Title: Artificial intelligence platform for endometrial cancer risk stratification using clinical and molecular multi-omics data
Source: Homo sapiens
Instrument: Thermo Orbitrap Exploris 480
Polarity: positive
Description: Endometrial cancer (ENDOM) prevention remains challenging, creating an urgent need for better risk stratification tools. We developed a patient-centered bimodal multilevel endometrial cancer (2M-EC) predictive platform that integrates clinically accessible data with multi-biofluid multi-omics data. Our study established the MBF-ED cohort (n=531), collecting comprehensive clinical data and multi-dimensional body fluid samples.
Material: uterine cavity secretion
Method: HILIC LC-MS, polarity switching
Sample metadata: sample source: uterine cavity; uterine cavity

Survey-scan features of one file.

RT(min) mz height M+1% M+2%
6.85 1043.468 1.1e6 - -
6.85 1073.851 1.1e6 - -
6.85 1131.891 1.1e6 - -
6.85 751.964 1.1e6 - -
6.85 71.660 1.0e6 - -
6.85 226.980 9.3e5 - -
6.85 524.953 9.2e5 - -
6.85 1012.938 8.8e5 - -
6.85 363.098 8.4e5 - -
6.87 660.964 5.5e6 - -
6.87 873.901 4.0e6 - -
6.87 603.930 3.9e6 19 -
6.87 390.994 3.6e6 - -
6.87 517.012 3.5e6 - -
6.87 302.074 3.3e6 - -
6.87 780.419 1.7e6 57 -
6.87 1090.890 1.6e6 - -
6.87 950.989 1.6e6 - -
6.87 592.452 1.6e6 - -
6.87 915.404 1.6e6 139 -
6.87 1061.869 1.4e6 - -
6.87 845.382 1.3e6 - -
6.87 444.983 1.2e6 - -
6.87 146.019 1.2e6 - -
6.87 1009.390 1.1e6 - -
6.87 985.427 1.1e6 - -
6.87 937.003 1.1e6 - -
6.88 766.928 4.0e6 - -
6.88 615.912 2.9e6 - -
6.88 267.045 2.6e6 - -
6.88 1025.927 2.4e6 - -
6.88 792.400 2.0e6 - -
6.88 248.066 2.0e6 - -
6.88 444.098 1.8e6 - -
6.88 674.455 1.8e6 - -
6.88 280.977 1.8e6 - -
6.88 833.402 1.4e6 - -
6.88 561.397 1.0e6 - -
6.88 106.997 9.6e5 - -
6.88 616.414 8.6e5 - -
6.88 936.115 6.5e5 - -
6.89 258.110 5.6e6 - -
6.89 902.923 5.5e6 - -
6.89 738.916 5.3e6 - -
6.89 820.919 4.8e6 - -
6.89 537.195 4.5e6 27 -
6.89 709.895 3.8e6 - -
6.89 526.101 3.0e6 - -
6.89 435.009 2.7e6 - -
6.89 568.492 1.6e6 - -
6.89 657.415 1.5e6 - -
6.89 298.064 1.5e6 - -
6.89 886.384 1.3e6 - -
6.89 551.451 1.2e6 - -
6.89 1114.853 1.2e6 - -
6.89 1137.954 1.1e6 - -
6.89 278.944 9.0e5 - -
6.89 1036.900 8.8e5 - -
6.89 686.934 8.6e5 - -
6.89 619.198 7.6e5 - -
6.90 697.915 5.2e6 - -
6.90 656.913 3.9e6 - -
6.90 1020.867 3.8e6 31 -
6.90 885.882 3.4e6 - -
6.90 955.904 3.0e6 - -
6.90 521.927 2.9e6 - -
6.90 574.910 1.9e6 - -
6.90 874.403 1.7e6 - -
6.90 927.385 1.2e6 70 -
6.90 310.025 9.7e5 - -
6.90 317.924 9.7e5 - -
6.90 1143.871 9.3e5 - -
6.90 1079.411 8.4e5 - -
6.90 980.367 8.1e5 - -
6.91 1044.828 2.3e6 - -
6.91 897.863 2.3e6 - -
6.91 1008.887 1.8e6 - -
6.91 1049.889 1.7e6 - -
6.91 763.380 1.0e6 - -
6.91 187.006 9.3e5 - -
6.91 857.363 8.8e5 110 -
6.91 580.968 6.3e5 - -
6.91 83.433 5.7e5 - -
6.91 92.545 5.3e5 - -
6.92 809.942 4.6e6 - -
6.92 1102.870 2.5e6 31 -
6.92 979.866 2.1e6 - -
6.92 481.930 1.8e6 - -
6.92 710.397 1.6e6 - -
6.92 297.069 1.6e6 - -
6.92 1184.876 1.5e6 - -
6.92 186.984 1.1e6 - -
6.92 804.381 1.0e6 - -
6.92 646.938 9.9e5 - -
6.92 850.942 9.3e5 - -
6.92 660.907 8.6e5 - -
6.92 1056.809 8.6e5 - -
6.92 342.030 7.4e5 - -
6.92 1074.350 7.3e5 - -
6.93 856.861 5.1e6 - -
6.93 938.864 4.5e6 - -
6.93 791.898 4.4e6 21 -
6.93 260.027 3.4e6 - -
6.93 803.879 3.0e6 - -
6.93 967.885 3.0e6 - -
6.93 680.874 3.0e6 - -
6.93 762.877 2.9e6 - -
6.93 563.933 2.7e6 25 -
6.93 639.873 2.3e6 - -
6.93 238.045 1.9e6 - -
6.93 950.846 1.7e6 - -
6.93 909.843 1.7e6 - -
6.93 698.416 1.7e6 - -
6.93 1032.847 1.5e6 - -
6.93 492.907 1.5e6 - -
6.93 622.832 1.5e6 - -
6.93 751.399 1.5e6 - -
6.93 775.359 9.3e5 - -
6.94 790.889 3.8e6 - -
6.94 844.879 3.1e6 - -
6.94 745.837 2.2e6 - -
6.94 598.871 2.0e6 - -
6.94 1126.832 1.5e6 - -
6.94 991.846 1.4e6 - -
6.94 557.870 1.3e6 - -
6.94 1027.788 9.4e5 - -
6.94 874.903 9.0e5 - -
6.95 633.454 5.8e6 - -
6.95 684.925 5.3e6 - -
6.95 429.318 4.4e6 - -
6.95 627.892 3.2e6 - -
6.95 651.854 2.3e6 - -
6.95 868.841 2.2e6 - -
6.95 786.838 1.9e6 - -
6.95 848.931 1.6e6 - -
6.95 839.821 1.6e6 - -
6.95 244.954 1.5e6 - -
6.95 1068.789 1.2e6 - -
6.95 1150.792 7.7e5 - -
6.95 978.857 7.6e5 - -
6.95 898.365 7.5e5 - -
6.95 734.358 7.5e5 - -
6.95 1085.830 6.6e5 - -
6.95 242.962 6.5e5 - -
6.95 195.003 5.8e5 - -
6.96 504.888 5.6e6 - -
6.96 815.859 2.7e6 - -
6.96 880.822 2.5e6 - -
6.96 733.856 2.2e6 - -
6.96 904.784 2.2e6 - -
6.96 962.826 2.0e6 35 -
6.96 675.815 1.6e6 - -
6.96 704.836 1.3e6 - -
6.96 892.804 1.1e6 - -
6.96 974.807 1.1e6 - -
6.96 851.801 1.0e6 - -
6.96 838.812 9.9e5 - -
6.96 933.804 9.3e5 - -
6.96 828.342 6.9e5 - -
6.96 1051.749 5.9e5 - -
6.96 266.923 5.0e5 - -
6.98 774.858 5.4e6 - -
6.98 692.855 4.6e6 12 -
6.98 708.886 4.4e6 - -
6.98 544.881 3.5e6 40 -
6.98 610.852 3.2e6 - -
6.98 872.892 2.6e6 - -
6.98 721.876 2.5e6 - -
6.98 822.781 2.3e6 - -
6.98 827.840 2.2e6 - -
6.98 663.834 1.8e6 42 -
6.98 986.787 1.4e6 - -
6.98 896.853 1.3e6 - -
6.98 921.825 1.2e6 - -
6.98 1003.828 1.1e6 - -
6.98 593.812 1.1e6 - -
6.98 886.735 1.0e6 - -
6.98 569.850 9.9e5 - -
6.98 1010.749 9.6e5 - -
6.98 540.830 9.4e5 - -
6.98 862.773 8.6e5 - -
6.98 333.955 8.2e5 - -
6.98 251.953 7.0e5 - -
6.98 910.348 6.7e5 - -
6.98 512.932 6.2e5 - -
6.98 463.885 6.1e5 - -
6.98 789.797 4.8e5 - -
6.99 626.883 4.1e6 - -
6.99 798.819 2.9e6 - -
6.99 716.816 2.8e6 - -
6.99 769.798 2.3e6 - -
6.99 928.744 2.0e6 - -
6.99 757.817 1.8e6 - -
6.99 814.850 1.7e6 - -
6.99 728.796 1.6e6 - -
6.99 810.799 1.6e6 - -
6.99 732.848 1.5e6 - -
6.99 952.707 1.4e6 - -
6.99 687.795 1.3e6 - -
6.99 1092.751 1.2e6 - -
